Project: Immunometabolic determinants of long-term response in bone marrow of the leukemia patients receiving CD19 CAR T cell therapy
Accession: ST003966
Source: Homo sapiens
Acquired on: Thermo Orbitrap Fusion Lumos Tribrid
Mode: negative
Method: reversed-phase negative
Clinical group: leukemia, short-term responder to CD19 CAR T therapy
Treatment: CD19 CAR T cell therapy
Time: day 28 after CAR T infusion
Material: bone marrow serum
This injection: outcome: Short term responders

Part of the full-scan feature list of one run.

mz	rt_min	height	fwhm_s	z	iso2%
645.259	8.68	2.6e5	7	-	-
185.118	8.68	2.2e5	5	-	-
333.054	8.68	2.1e5	17	-	-
262.995	8.69	8.5e5	61	-	-
369.174	8.70	1.4e6	5	1	-
236.979	8.70	1.0e6	3	-	-
465.250	8.70	3.8e5	2	-	-
542.337	8.70	3.2e5	49	-	-
329.004	8.71	9.7e5	63	-	-
282.982	8.71	5.2e5	5	-	-
281.022	8.71	2.9e5	31	-	-
233.021	8.71	2.4e5	2	-	-
303.007	8.72	7.8e5	60	-	-
235.000	8.72	5.7e5	55	-	-
663.232	8.72	4.2e5	2	-	-
198.999	8.72	3.6e5	40	-	-
305.003	8.73	1.5e6	30	-	-
361.010	8.73	1.1e6	54	-	-
272.997	8.73	9.1e5	45	-	-
343.020	8.73	6.4e5	66	-	-
565.326	8.73	3.6e5	2	-	-
173.003	8.73	2.3e5	47	-	-
140.996	8.73	2.1e5	29	-	-
609.361	8.73	2.1e5	2	-	-
422.991	8.73	2.1e5	5	-	-
299.187	8.73	2.0e5	7	-	-
337.029	8.74	1.1e6	39	-	-
230.988	8.74	7.4e5	25	-	-
317.023	8.74	5.1e5	40	-	-
257.176	8.74	4.8e5	5	-	-
297.017	8.74	4.2e5	54	-	-
443.211	8.74	2.9e5	11	-	-
524.233	8.74	2.7e5	5	-	-
193.009	8.74	2.1e5	23	-	-
301.202	8.74	2.1e5	4	-	-
255.160	8.75	7.5e5	3	-	-
385.169	8.75	7.2e5	5	-	-
288.992	8.75	6.0e5	52	-	-
689.322	8.75	4.2e5	8	1	-
427.041	8.75	4.2e5	88	-	-
